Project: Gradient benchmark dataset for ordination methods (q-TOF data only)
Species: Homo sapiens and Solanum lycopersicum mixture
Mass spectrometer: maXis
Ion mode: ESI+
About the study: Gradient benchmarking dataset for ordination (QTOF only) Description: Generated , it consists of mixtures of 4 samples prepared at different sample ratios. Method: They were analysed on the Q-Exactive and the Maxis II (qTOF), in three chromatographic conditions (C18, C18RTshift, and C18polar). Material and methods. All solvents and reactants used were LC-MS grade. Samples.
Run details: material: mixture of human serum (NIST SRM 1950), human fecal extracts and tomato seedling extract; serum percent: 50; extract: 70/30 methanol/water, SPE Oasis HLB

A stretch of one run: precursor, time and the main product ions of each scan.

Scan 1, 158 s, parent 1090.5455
1030.520 / 100; 1090.537 / 100; 1031.522 / 51; 253.195 / 18; 1032.526 / 17; 145.050 / 12; 394.315 / 6; 295.101 / 6; 271.205 / 6; 149.096 / 6;
383.296 / 6; 115.038 / 5; 325.113 / 4; 127.040 / 4; 1072.526 / 4; 166.123 / 4; 163.062 / 4; 412.325 / 4

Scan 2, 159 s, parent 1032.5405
1032.533 / 100; 414.336 / 11; 396.326 / 7; 576.389 / 5; 415.340 / 3; 253.196 / 3; 163.060 / 2; 145.050 / 2; 397.328 / 2; 577.392 / 2;
271.206 / 1; 295.102 / 1; 325.113 / 1; 900.493 / 1; 870.482 / 1; 1014.522 / 1; 133.050 / 1; 127.039 / 1

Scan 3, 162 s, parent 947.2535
639.131 / 100; 509.112 / 78; 207.065 / 38; 301.033 / 33; 640.128 / 31; 621.129 / 19; 485.068 / 17; 251.092 / 15; 273.041 / 13; 321.100 / 12;
147.065 / 11; 303.087 / 9; 294.047 / 9; 313.043 / 9; 371.031 / 8; 510.124 / 8; 327.057 / 8; 731.724 / 7

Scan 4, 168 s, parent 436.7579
416.353 / 100; 417.355 / 29; 255.212 / 11; 273.222 / 9; 161.133 / 8; 398.341 / 8; 418.358 / 5; 145.051 / 4; 97.030 / 3; 147.117 / 3;
85.030 / 3; 256.215 / 2; 127.039 / 2; 126.128 / 2; 399.349 / 2

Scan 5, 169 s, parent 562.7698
416.352 / 100; 417.359 / 47; 255.210 / 46; 237.030 / 45; 363.059 / 40; 528.774 / 32; 219.020 / 32; 529.275 / 22; 389.714 / 21; 381.075 / 21;
161.132 / 19; 326.687 / 19; 560.388 / 18; 201.008 / 18; 317.683 / 17; 470.725 / 16; 345.050 / 15; 471.237 / 15

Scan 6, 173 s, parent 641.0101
602.021 / 100; 582.043 / 14; 603.026 / 12; 201.051 / 11; 517.999 / 10; 637.983 / 10; 295.183 / 8; 497.985 / 6; 98.974 / 6; 319.098 / 6;
492.723 / 6; 379.063 / 6; 416.359 / 6; 519.999 / 6; 599.969 / 6; 562.016 / 6; 351.015 / 5; 437.155 / 5

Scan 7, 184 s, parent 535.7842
535.778 / 100; 430.359 / 14; 457.207 / 12; 140.147 / 10; 453.169 / 10; 527.278 / 9; 479.143 / 8; 526.777 / 8; 329.088 / 7; 255.210 / 7;
173.133 / 6; 159.119 / 6; 133.043 / 6; 445.147 / 6; 460.712 / 6; 457.055 / 5; 161.135 / 5; 472.179 / 5

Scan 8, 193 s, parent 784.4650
784.461 / 100; 207.065 / 89; 255.215 / 21; 369.113 / 15; 641.338 / 12; 766.461 / 12; 256.217 / 9; 642.336 / 9; 114.092 / 9; 370.127 / 8;
369.066 / 6; 416.355 / 6; 167.020 / 6; 299.087 / 6; 580.054 / 6; 632.243 / 5; 488.137 / 5; 289.024 / 5

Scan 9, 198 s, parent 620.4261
540.007 / 100; 477.990 / 40; 558.018 / 34; 393.971 / 23; 475.994 / 23; 455.989 / 21; 413.977 / 14; 415.973 / 13; 331.955 / 12; 541.010 / 10;
351.961 / 10; 457.983 / 7; 289.943 / 6; 353.958 / 5; 269.938 / 5; 395.968 / 5; 373.965 / 4; 329.958 / 4

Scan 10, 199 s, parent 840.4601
840.449 / 100; 223.088 / 10; 137.134 / 8; 578.157 / 7; 566.223 / 7; 163.096 / 7; 315.081 / 7; 510.091 / 7; 312.332 / 6; 177.974 / 6;
255.198 / 6; 406.077 / 6; 463.020 / 6; 831.309 / 6; 303.065 / 6; 333.078 / 6; 209.955 / 6; 778.347 / 5

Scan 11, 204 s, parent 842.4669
842.472 / 100; 251.150 / 9; 127.043 / 8; 110.075 / 7; 266.243 / 7; 601.132 / 7; 271.020 / 7; 301.140 / 7; 158.031 / 7; 120.085 / 7;
226.105 / 7; 411.121 / 7; 529.657 / 7; 750.028 / 7; 353.122 / 7; 349.087 / 6; 378.072 / 6; 425.183 / 6

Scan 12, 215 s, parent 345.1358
201.047 / 100; 166.077 / 54; 203.043 / 25; 165.073 / 14; 167.077 / 10; 202.050 / 9; 194.082 / 6; 183.090 / 5; 231.084 / 4; 212.955 / 4;
228.930 / 4; 224.083 / 3; 303.228 / 3; 175.030 / 3; 163.081 / 3; 309.040 / 3; 257.792 / 3; 181.118 / 3

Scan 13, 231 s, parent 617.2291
540.005 / 100; 617.225 / 95; 477.992 / 56; 558.012 / 44; 245.938 / 21; 415.972 / 19; 373.965 / 16; 291.930 / 16; 411.977 / 15; 329.162 / 15;
391.986 / 15; 413.980 / 15; 299.140 / 14; 475.999 / 14; 310.936 / 13; 313.216 / 13; 455.994 / 13; 315.105 / 13

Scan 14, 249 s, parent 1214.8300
274.092 / 100; 204.087 / 43; 292.102 / 38; 186.078 / 36; 217.081 / 24; 256.084 / 14; 167.036 / 14; 275.097 / 14; 129.102 / 12; 288.121 / 11;
189.087 / 10; 138.058 / 10; 121.029 / 8; 366.141 / 8; 126.056 / 8; 168.066 / 8; 144.067 / 8; 136.077 / 8

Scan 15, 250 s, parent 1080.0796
274.093 / 100; 204.088 / 35; 186.077 / 32; 292.102 / 30; 217.083 / 25; 189.088 / 24; 197.047 / 21; 144.066 / 15; 215.053 / 15; 275.095 / 14;
167.035 / 13; 138.057 / 12; 179.034 / 11; 288.118 / 11; 126.056 / 11; 256.084 / 9; 316.115 / 9; 161.093 / 8

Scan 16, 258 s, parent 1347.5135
274.091 / 100; 204.088 / 59; 186.076 / 46; 292.105 / 39; 138.055 / 17; 366.139 / 15; 275.098 / 15; 217.081 / 15; 197.045 / 14; 126.057 / 13;
167.035 / 13; 144.065 / 12; 1097.601 / 9; 288.121 / 9; 256.082 / 8; 187.086 / 7; 215.057 / 7; 417.169 / 6

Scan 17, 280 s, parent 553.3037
553.300 / 100; 483.223 / 9; 357.276 / 9; 227.061 / 8; 362.880 / 7; 259.084 / 7; 297.066 / 6; 373.942 / 6; 240.830 / 6; 484.225 / 6;
266.995 / 6; 377.999 / 6; 108.083 / 6; 328.810 / 6; 303.177 / 6; 325.866 / 6; 338.212 / 6; 437.965 / 6

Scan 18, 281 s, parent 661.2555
619.239 / 100; 620.245 / 35; 621.234 / 21; 559.220 / 19; 661.259 / 19; 560.225 / 11; 622.255 / 8; 602.032 / 7; 561.225 / 7; 588.204 / 6;
473.192 / 6; 556.200 / 5; 295.117 / 5; 213.095 / 4; 587.214 / 4; 215.093 / 4; 541.126 / 4; 562.228 / 4

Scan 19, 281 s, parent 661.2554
619.241 / 100; 620.244 / 40; 559.219 / 30; 661.250 / 22; 621.246 / 21; 560.222 / 11; 587.219 / 6; 561.208 / 4; 588.214 / 4; 602.023 / 4;
589.223 / 3; 622.240 / 3; 559.063 / 2; 120.084 / 2; 161.090 / 2; 500.180 / 2; 544.202 / 2

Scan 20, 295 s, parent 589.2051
589.198 / 100; 282.978 / 59; 300.989 / 56; 264.973 / 51; 307.159 / 35; 558.014 / 28; 375.026 / 24; 246.970 / 15; 289.147 / 15; 201.011 / 13;
363.184 / 13; 308.166 / 13; 219.017 / 11; 190.957 / 11; 124.991 / 11; 571.169 / 10; 529.157 / 10; 191.030 / 9

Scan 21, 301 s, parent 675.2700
633.258 / 100; 634.260 / 47; 635.259 / 26; 675.271 / 23; 573.233 / 21; 574.235 / 14; 601.228 / 12; 575.242 / 7; 636.265 / 6; 633.173 / 5;
602.219 / 5; 672.318 / 5; 603.239 / 4; 510.283 / 3; 434.159 / 3; 673.340 / 3; 140.068 / 3; 576.237 / 3

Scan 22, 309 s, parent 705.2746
705.279 / 100; 690.252 / 12; 616.262 / 11; 159.096 / 11; 120.084 / 9; 129.104 / 9; 675.263 / 8; 201.127 / 8; 644.024 / 8; 687.274 / 8;
297.144 / 7; 237.123 / 7; 243.136 / 7; 199.073 / 7; 431.218 / 7; 113.971 / 7; 525.173 / 7; 602.020 / 7

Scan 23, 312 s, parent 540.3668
184.074 / 100; 104.111 / 27; 540.368 / 13; 95.090 / 9; 185.080 / 8; 86.099 / 8; 242.145 / 7; 98.091 / 7; 186.081 / 7; 341.288 / 7;
227.081 / 7; 495.193 / 7; 223.090 / 7; 366.932 / 7; 221.032 / 7; 423.138 / 7; 342.766 / 7; 278.873 / 7

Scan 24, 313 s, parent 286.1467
201.056 / 100; 143.050 / 24; 135.045 / 19; 115.055 / 16; 171.043 / 12; 173.059 / 12; 202.057 / 10; 159.047 / 7; 286.143 / 6; 151.094 / 5;
174.065 / 3; 200.976 / 3; 172.046 / 3; 136.048 / 3; 263.915 / 3; 178.896 / 3; 112.079 / 3; 116.057 / 2

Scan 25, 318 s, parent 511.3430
511.342 / 100; 467.353 / 17; 468.355 / 9; 306.912 / 8; 265.076 / 8; 175.050 / 7; 377.256 / 7; 253.133 / 7; 299.353 / 7; 184.075 / 7;
434.810 / 7; 244.208 / 6; 383.139 / 6; 320.897 / 6; 434.762 / 6; 396.946 / 6; 267.704 / 6; 338.205 / 6

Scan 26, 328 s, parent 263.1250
149.013 / 100; 131.002 / 85; 167.023 / 38; 112.989 / 23; 98.976 / 21; 203.020 / 13; 191.022 / 12; 227.026 / 12; 152.987 / 8; 219.019 / 8;
110.977 / 7; 116.983 / 7; 205.039 / 7; 109.029 / 7; 97.030 / 6; 121.099 / 6; 124.987 / 5; 115.038 / 5

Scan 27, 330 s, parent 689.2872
689.281 / 100; 658.263 / 27; 659.269 / 15; 657.252 / 13; 671.271 / 12; 672.271 / 9; 660.264 / 6; 630.229 / 5; 497.184 / 5; 556.199 / 4;
557.200 / 4; 673.270 / 3; 558.192 / 3; 661.274 / 3; 498.188 / 3; 511.197 / 2; 602.024 / 2; 540.003 / 2

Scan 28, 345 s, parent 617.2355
617.229 / 100; 300.993 / 31; 282.978 / 26; 317.179 / 24; 264.969 / 16; 335.193 / 12; 201.007 / 11; 391.217 / 10; 540.008 / 7; 375.031 / 7;
557.211 / 5; 242.982 / 5; 357.019 / 5; 246.979 / 5; 302.991 / 4; 318.183 / 4; 489.177 / 4; 599.224 / 4

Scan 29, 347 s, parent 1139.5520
561.276 / 100; 562.277 / 29; 261.224 / 14; 335.260 / 14; 191.000 / 9; 262.223 / 6; 563.283 / 5; 243.208 / 4; 209.014 / 4; 173.130 / 4;
149.132 / 3; 123.116 / 3; 111.048 / 3; 263.241 / 3; 561.162 / 3; 97.028 / 3; 562.215 / 3; 109.029 / 3

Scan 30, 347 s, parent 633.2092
333.152 / 100; 335.258 / 36; 298.952 / 19; 334.161 / 19; 374.990 / 18; 371.987 / 16; 372.988 / 16; 332.144 / 14; 354.977 / 12; 331.148 / 11;
393.001 / 11; 198.968 / 10; 230.997 / 10; 205.991 / 10; 336.971 / 9; 262.933 / 9; 373.991 / 9; 314.974 / 8

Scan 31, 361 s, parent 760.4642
760.462 / 100; 292.192 / 18; 184.071 / 12; 120.081 / 11; 129.093 / 10; 152.111 / 8; 259.216 / 8; 357.251 / 7; 415.209 / 7; 151.050 / 7;
540.363 / 6; 182.127 / 6; 298.077 / 6; 183.158 / 6; 321.032 / 6; 434.159 / 6; 131.059 / 6; 235.139 / 6

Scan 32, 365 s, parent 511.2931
511.288 / 100; 184.074 / 44; 104.107 / 10; 431.255 / 7; 449.257 / 6; 185.081 / 6; 145.099 / 4; 321.809 / 4; 124.998 / 4; 413.216 / 3;
207.218 / 3; 309.179 / 3; 331.221 / 3; 332.103 / 3; 127.039 / 3; 198.778 / 3; 270.099 / 3; 450.264 / 3

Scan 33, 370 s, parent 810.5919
810.587 / 100; 255.214 / 12; 184.076 / 9; 792.573 / 7; 256.217 / 7; 395.246 / 5; 145.097 / 5; 231.167 / 5; 375.225 / 5; 198.127 / 4;
233.193 / 4; 114.094 / 4; 161.137 / 4; 231.205 / 4; 355.226 / 4; 457.220 / 4; 127.110 / 4; 326.309 / 4

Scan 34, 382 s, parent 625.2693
622.029 / 100; 623.032 / 32; 540.006 / 15; 477.990 / 7; 558.016 / 6; 625.265 / 5; 541.012 / 4; 475.995 / 3; 455.990 / 3; 393.971 / 3;
331.954 / 3; 415.973 / 3; 413.979 / 2

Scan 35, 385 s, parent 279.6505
184.073 / 100; 125.000 / 63; 190.965 / 37; 181.025 / 23; 240.101 / 22; 162.946 / 21; 216.980 / 20; 104.108 / 20; 154.941 / 19; 185.079 / 18;
198.970 / 18; 172.951 / 16; 136.930 / 14; 180.960 / 13; 192.957 / 11; 219.057 / 11; 86.095 / 10; 189.041 / 9

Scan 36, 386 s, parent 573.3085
313.273 / 100; 314.277 / 26; 155.010 / 16; 98.986 / 7; 239.235 / 7; 184.073 / 4; 261.036 / 4; 315.275 / 3; 173.023 / 3; 317.068 / 2;
335.072 / 2; 95.085 / 2

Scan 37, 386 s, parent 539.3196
146.982 / 100; 337.273 / 66; 483.248 / 39; 240.101 / 18; 104.109 / 11; 337.205 / 10; 338.280 / 9; 359.249 / 9; 184.075 / 8; 473.198 / 7;
109.099 / 6; 263.235 / 5; 95.085 / 5; 319.190 / 5; 162.954 / 5; 133.104 / 4; 502.261 / 4; 123.117 / 4

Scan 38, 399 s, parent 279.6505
184.074 / 100; 216.979 / 48; 104.108 / 41; 190.964 / 36; 136.932 / 27; 198.969 / 26; 172.952 / 21; 112.992 / 21; 154.941 / 21; 162.949 / 21;
149.017 / 20; 228.979 / 20; 124.999 / 17; 180.958 / 16; 192.957 / 12; 131.002 / 9; 210.968 / 9; 185.077 / 7

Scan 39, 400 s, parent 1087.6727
544.340 / 100; 184.074 / 35; 104.108 / 34; 545.344 / 28; 542.324 / 27; 566.322 / 25; 520.340 / 17; 507.248 / 13; 483.250 / 12; 568.339 / 12;
1087.676 / 10; 567.324 / 9; 543.324 / 8; 546.346 / 7; 526.328 / 6; 508.251 / 4; 1085.649 / 4; 521.342 / 4

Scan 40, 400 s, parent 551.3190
104.108 / 100; 184.075 / 60; 343.194 / 28; 240.098 / 24; 473.199 / 20; 337.272 / 17; 526.333 / 16; 361.208 / 15; 337.202 / 15; 497.193 / 14;
181.028 / 13; 507.249 / 12; 479.184 / 12; 502.332 / 11; 216.980 / 9; 344.199 / 9; 228.976 / 9; 527.342 / 8

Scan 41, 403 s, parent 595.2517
595.245 / 100; 300.991 / 63; 282.980 / 39; 331.215 / 26; 264.970 / 24; 313.203 / 18; 375.029 / 10; 201.006 / 9; 246.961 / 8; 219.018 / 8;
357.016 / 7; 369.237 / 7; 387.238 / 6; 242.983 / 5; 535.223 / 5; 182.994 / 5; 467.199 / 5; 284.986 / 5

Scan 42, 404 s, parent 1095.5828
539.288 / 100; 239.238 / 30; 540.292 / 26; 313.275 / 11; 537.303 / 9; 541.292 / 8; 191.001 / 6; 240.241 / 4; 209.012 / 3; 257.248 / 3;
538.306 / 3

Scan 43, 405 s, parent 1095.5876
539.289 / 100; 537.304 / 47; 239.237 / 29; 540.292 / 27; 538.307 / 17; 313.274 / 13; 541.293 / 8; 191.000 / 6; 240.241 / 5; 209.011 / 4;
257.247 / 3; 314.277 / 3; 151.004 / 2; 127.037 / 2

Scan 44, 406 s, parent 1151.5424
595.246 / 100; 596.245 / 30; 613.258 / 13; 597.247 / 11; 925.519 / 5; 537.304 / 4; 615.253 / 3; 636.278 / 3; 614.266 / 2; 598.255 / 2;
375.031 / 2

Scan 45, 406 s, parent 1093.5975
537.303 / 100; 539.289 / 97; 538.308 / 31; 239.238 / 27; 540.292 / 19; 313.273 / 12; 191.001 / 6; 541.290 / 6; 209.012 / 4; 314.275 / 3;
257.247 / 3; 109.101 / 2; 240.240 / 2; 127.039 / 2

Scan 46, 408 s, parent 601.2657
601.264 / 100; 339.288 / 12; 270.983 / 8; 198.962 / 3; 264.972 / 3; 340.297 / 3; 558.014 / 3; 125.137 / 2; 123.110 / 2; 188.985 / 2;
173.009 / 2; 252.972 / 2; 184.076 / 2; 282.979 / 2; 363.024 / 2; 140.070 / 2; 253.190 / 2; 406.669 / 2

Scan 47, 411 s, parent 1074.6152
184.074 / 100; 518.321 / 55; 496.338 / 31; 459.245 / 21; 104.106 / 11; 520.341 / 11; 497.347 / 10; 519.331 / 9; 518.261 / 5; 460.252 / 5;
314.278 / 5; 146.980 / 4; 498.348 / 4; 184.040 / 4; 496.411 / 3; 521.337 / 3; 105.091 / 3; 1021.612 / 2

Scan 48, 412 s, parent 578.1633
353.267 / 100; 240.102 / 30; 331.220 / 30; 104.106 / 29; 313.209 / 28; 459.248 / 27; 184.071 / 26; 146.982 / 25; 313.277 / 24; 249.007 / 22;
216.980 / 17; 518.321 / 15; 341.053 / 15; 354.274 / 13; 258.043 / 13; 295.206 / 12; 332.218 / 11; 180.959 / 11

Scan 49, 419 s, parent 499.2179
184.075 / 100; 218.994 / 26; 317.179 / 26; 257.012 / 20; 335.192 / 17; 437.209 / 16; 318.186 / 11; 182.979 / 10; 471.186 / 9; 200.984 / 8;
238.999 / 8; 172.950 / 8; 164.963 / 7; 185.081 / 7; 125.002 / 7; 481.208 / 6; 104.110 / 6; 472.189 / 6

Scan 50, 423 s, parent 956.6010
496.340 / 100; 184.074 / 50; 104.108 / 31; 497.345 / 26; 518.321 / 10; 478.332 / 7; 498.343 / 7; 459.252 / 4; 519.322 / 4; 185.075 / 4;
313.270 / 4; 258.109 / 3; 520.325 / 2; 729.310 / 2; 120.084 / 2; 460.256 / 2

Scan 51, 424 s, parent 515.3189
459.248 / 100; 104.108 / 46; 313.275 / 30; 146.982 / 17; 478.329 / 15; 184.074 / 7; 460.253 / 5; 449.198 / 5; 240.102 / 4; 479.335 / 4;
216.979 / 4; 198.968 / 4; 478.260 / 4; 415.222 / 3; 86.097 / 3; 163.017 / 3; 334.962 / 3; 314.277 / 3

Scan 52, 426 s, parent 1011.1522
518.321 / 100; 459.249 / 39; 104.108 / 35; 519.325 / 18; 460.253 / 7; 510.356 / 5; 515.313 / 3; 496.339 / 3; 1011.149 / 3; 926.514 / 2;
762.984 / 2; 515.817 / 2

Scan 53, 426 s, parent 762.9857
104.107 / 100; 459.250 / 42; 518.320 / 35; 184.074 / 19; 478.327 / 16; 313.273 / 12; 240.099 / 8; 496.338 / 8; 460.251 / 8; 105.110 / 7;
515.311 / 6; 519.328 / 6; 515.812 / 5; 479.333 / 5; 534.284 / 4; 198.089 / 4; 478.263 / 4; 555.177 / 3

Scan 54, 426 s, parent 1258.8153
104.108 / 100; 518.322 / 93; 459.250 / 28; 519.326 / 27; 510.357 / 21; 496.339 / 18; 1013.646 / 16; 1010.652 / 12; 1014.648 / 11; 497.343 / 9;
460.249 / 9; 1011.146 / 8; 105.110 / 6; 926.508 / 6; 1011.646 / 6; 762.978 / 6; 511.361 / 6; 198.092 / 4

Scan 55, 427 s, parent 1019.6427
496.338 / 100; 104.107 / 50; 184.075 / 49; 497.345 / 36; 518.323 / 28; 519.322 / 18; 459.249 / 14; 478.323 / 11; 520.328 / 11; 460.253 / 8;
653.352 / 8; 673.242 / 7; 498.347 / 7; 654.367 / 6; 510.355 / 6; 185.080 / 6; 461.255 / 5; 105.107 / 4

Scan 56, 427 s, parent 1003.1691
496.342 / 100; 518.322 / 85; 104.107 / 57; 459.250 / 45; 184.074 / 41; 519.323 / 25; 497.336 / 24; 510.350 / 11; 478.328 / 9; 460.263 / 7;
991.681 / 7; 105.108 / 6; 185.075 / 5; 520.329 / 4; 498.356 / 4; 993.688 / 4; 546.349 / 4; 459.176 / 4

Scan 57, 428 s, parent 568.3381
509.264 / 100; 184.074 / 47; 104.108 / 32; 510.266 / 28; 146.983 / 24; 568.347 / 16; 363.298 / 14; 465.233 / 5; 534.296 / 4; 184.044 / 4;
364.285 / 4; 466.246 / 4; 234.021 / 4; 86.096 / 4; 293.133 / 3; 147.119 / 3; 499.208 / 3; 289.260 / 3

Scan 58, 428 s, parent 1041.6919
546.356 / 100; 496.339 / 90; 184.073 / 57; 104.107 / 32; 497.338 / 28; 547.355 / 24; 518.319 / 20; 478.327 / 10; 459.251 / 8; 105.111 / 8;
548.357 / 6; 528.340 / 5; 498.347 / 5; 568.329 / 5; 314.269 / 5; 519.323 / 5; 909.493 / 4; 305.076 / 4

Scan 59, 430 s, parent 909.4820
909.479 / 100; 681.332 / 8; 104.108 / 6; 631.254 / 6; 682.350 / 3; 459.249 / 3; 184.077 / 3; 277.116 / 2; 335.248 / 2; 259.082 / 2;
365.105 / 2; 568.339 / 2; 747.413 / 2; 686.408 / 2; 219.095 / 2; 496.329 / 2; 258.101 / 2; 398.063 / 2

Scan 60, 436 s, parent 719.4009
719.398 / 100; 491.263 / 19; 469.211 / 9; 470.208 / 7; 492.258 / 6; 469.285 / 6; 251.120 / 3; 285.162 / 3; 240.095 / 3; 717.394 / 3;
307.216 / 3; 558.351 / 3; 716.822 / 3; 173.129 / 3; 557.348 / 3; 656.912 / 3; 339.309 / 3; 598.223 / 3
